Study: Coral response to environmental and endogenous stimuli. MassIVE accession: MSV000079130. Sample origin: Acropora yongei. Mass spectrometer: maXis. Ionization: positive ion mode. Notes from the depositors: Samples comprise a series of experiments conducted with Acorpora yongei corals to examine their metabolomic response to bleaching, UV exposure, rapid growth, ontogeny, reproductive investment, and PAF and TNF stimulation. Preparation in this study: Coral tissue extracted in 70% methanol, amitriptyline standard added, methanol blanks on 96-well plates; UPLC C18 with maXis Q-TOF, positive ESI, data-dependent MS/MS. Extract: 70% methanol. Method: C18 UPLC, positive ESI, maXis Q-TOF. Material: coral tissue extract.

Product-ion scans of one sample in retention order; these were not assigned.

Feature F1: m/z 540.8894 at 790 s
{"mzs": [200.952,226.953,158.965,201.957,310.924,336.926,378.914,135.005,288.923,270.991,372.816,350.888,340.905,408.098,398.872,539.291,382.824,90.982],
 "intensities": [100,25,23,11,11,11,7,6,6,5,5,5,5,5,4,4,4,4]}

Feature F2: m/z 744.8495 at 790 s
{"mzs": [336.928,404.915,200.954,226.952,472.903,270.984,158.963,362.914,430.914,337.934,378.907,200.992,650.885,242.927,582.873,514.905,582.683,740.799],
 "intensities": [100,70,64,44,27,19,16,15,15,14,14,12,12,12,11,11,11,10]}

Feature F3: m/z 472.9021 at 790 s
{"mzs": [200.952,158.965,174.952,226.948,135.003,370.897,230.931,414.820,90.980,282.913,140.954,283.104,274.224,263.120,471.333,292.907,184.925,334.975],
 "intensities": [100,32,28,20,17,14,13,13,13,13,12,12,12,11,11,11,11,11]}

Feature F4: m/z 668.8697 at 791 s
{"mzs": [226.952,158.964,430.914,362.925,498.901,566.891,466.878,398.899,228.960,262.918,466.907,570.907,404.924,396.887,352.900,394.878,268.944,634.846],
 "intensities": [100,31,29,28,23,23,20,18,16,15,12,10,10,10,9,9,8,8]}

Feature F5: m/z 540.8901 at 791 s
{"mzs": [200.953,226.953,158.965,378.909,174.954,308.912,201.963,339.844,135.003,220.941,310.929,311.935,330.929,197.979,240.961,216.930,288.926,304.913],
 "intensities": [100,24,15,10,9,9,7,7,7,6,6,6,6,6,6,5,5,5]}

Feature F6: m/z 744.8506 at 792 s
{"mzs": [336.931,226.953,404.915,200.953,268.943,472.909,570.844,362.924,402.917,446.888,683.843,476.841,201.952,472.952,288.929,582.851,337.923,580.868],
 "intensities": [100,69,60,39,34,33,28,21,21,21,18,18,17,16,16,16,15,15]}

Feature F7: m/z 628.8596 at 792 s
{"mzs": [288.924,226.950,289.928,424.897,158.965,220.937,308.870,200.956,378.940,356.833,356.909,293.161,462.847,262.927,308.898,350.854,150.975,290.875],
 "intensities": [100,20,13,12,10,10,10,9,9,8,8,7,7,6,6,6,6,6]}

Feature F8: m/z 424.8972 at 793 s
{"mzs": [220.936,90.977,288.922,313.818,107.967,230.907,150.975,326.873,389.842,244.926,262.894,379.231,308.902,318.880,158.967,238.951,356.848,310.885],
 "intensities": [100,22,20,15,14,13,13,12,12,12,12,11,11,11,10,10,10,10]}

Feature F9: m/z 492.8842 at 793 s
{"mzs": [220.935,288.923,158.968,221.937,226.948,272.891,214.923,306.922,410.849,428.803,394.904,221.915,247.164,338.854,381.284,216.933,256.904,285.114],
 "intensities": [100,28,21,12,10,10,9,8,8,7,7,6,6,6,6,6,6,6]}

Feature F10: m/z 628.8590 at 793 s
{"mzs": [288.923,356.908,226.954,158.971,220.938,290.925,292.919,582.794,90.974,424.991,534.845,221.944,394.880,574.764,324.904,289.927,362.934,600.828],
 "intensities": [100,19,17,16,12,10,10,8,8,8,8,7,7,7,7,7,7,7]}

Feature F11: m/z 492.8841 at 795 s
{"mzs": [220.936,288.920,271.902,158.966,214.923,328.905,194.940,362.877,398.876,219.072,256.910,348.926,288.801,194.993,460.823,222.943,274.923,286.897],
 "intensities": [100,78,34,31,21,21,20,20,20,19,19,19,18,17,17,17,16,16]}

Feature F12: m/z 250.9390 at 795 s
{"mzs": [158.928,186.924,176.935,140.919,194.948,133.899,232.929,156.894,204.964,214.920,132.098,101.949,166.940,203.951,199.937,180.903,180.927,130.938],
 "intensities": [100,22,21,17,16,14,14,13,13,12,12,12,12,12,11,11,11,11]}

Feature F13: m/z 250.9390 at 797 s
{"mzs": [158.929,140.917,176.940,194.948,179.037,186.923,200.949,216.922,177.941,166.938,190.932,134.928,214.928,117.996,162.918,174.988,239.933,123.889],
 "intensities": [100,71,58,24,21,20,18,18,17,17,17,16,16,16,15,15,15,15]}

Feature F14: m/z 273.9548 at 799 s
{"mzs": [214.916,232.927,158.926,250.940,188.918,186.923,204.932,192.938,194.954,212.949,252.942,170.924,197.889,239.901,206.980,230.955,246.936,212.921],
 "intensities": [100,55,51,48,42,39,35,33,33,30,26,25,22,21,20,20,20,19]}

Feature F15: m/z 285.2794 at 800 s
{"mzs": [198.914,216.923,214.925,234.936,101.953,276.903,222.119,248.927,260.931,261.035,252.945,168.918,180.932,190.913,215.101,180.906,197.928,273.134],
 "intensities": [100,42,29,29,28,27,26,24,24,24,23,22,22,21,21,21,21,20]}

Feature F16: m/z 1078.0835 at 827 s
{"mzs": [157.083,762.134,874.590,882.009,131.059,279.172,153.065,944.012,950.566,958.529,960.927,943.969,970.643,155.063,812.577,914.624,946.980,902.830],
 "intensities": [100,14,12,12,11,10,9,9,8,8,8,7,6,6,6,5,5,5]}

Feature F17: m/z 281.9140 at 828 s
{"mzs": [263.905,227.883,245.894,237.879,196.918,206.906,205.893,201.904,265.904,221.929,239.070,180.898,248.950,252.911,160.972,269.900,138.971,166.935],
 "intensities": [100,47,35,32,28,26,25,24,22,21,21,20,20,20,20,20,19,19]}

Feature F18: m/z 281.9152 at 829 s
{"mzs": [263.903,228.882,264.904,198.908,237.882,245.896,261.911,212.922,237.918,260.912,196.915,158.928,278.943,191.942,152.947,167.919,247.902,262.927],
 "intensities": [100,44,34,31,28,27,21,19,19,18,16,16,16,16,15,15,15,15]}

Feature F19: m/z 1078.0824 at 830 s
{"mzs": [157.084,912.206,159.064,158.083,888.119,158.046,944.003,775.693,1003.840,1006.629,823.723,154.051,893.555,921.982,928.708,856.165,894.733,948.628],
 "intensities": [100,18,17,17,14,13,13,13,12,11,11,11,11,11,10,9,9,5]}

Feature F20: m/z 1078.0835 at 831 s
{"mzs": [157.082,158.088,135.005,827.715,158.057,919.289,965.356,944.067,852.635,909.576,804.880,157.160,800.082,157.185,1073.500,943.945],
 "intensities": [100,34,19,16,14,14,13,12,12,10,10,8,7,7,6,4]}

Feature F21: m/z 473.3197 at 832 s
{"mzs": [473.322,200.065,413.835,313.211,382.862,363.779,317.896,396.870,414.264,381.399,207.072,435.317,350.846,434.862,394.404,201.048,390.348,382.387],
 "intensities": [100,35,22,21,20,19,19,19,19,18,18,18,18,18,17,17,17,17]}

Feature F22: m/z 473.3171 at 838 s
{"mzs": [473.319,200.062,167.057,207.068,405.785,115.025,365.139,446.807,454.882,367.917,324.229,223.060,329.919,202.062,382.332,412.411,320.944,313.867],
 "intensities": [100,48,28,21,18,17,17,17,17,16,16,15,15,14,14,14,14,13]}

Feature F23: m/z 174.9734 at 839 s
{"mzs": [174.976,158.970,122.950,120.951,156.964,88.951,140.959,138.953,150.959,164.968,116.932,126.967,150.913,158.099,98.978,143.985,97.959,133.978],
 "intensities": [100,74,68,62,57,56,55,53,32,29,28,27,27,27,27,26,25,24]}

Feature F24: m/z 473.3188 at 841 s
{"mzs": [473.322,200.065,223.065,269.106,202.066,341.949,314.897,362.895,450.217,177.973,426.842,171.012,297.909,323.037,365.885,367.013,395.846,207.069],
 "intensities": [100,36,25,20,18,18,18,17,16,16,15,15,15,14,14,13,13,13]}
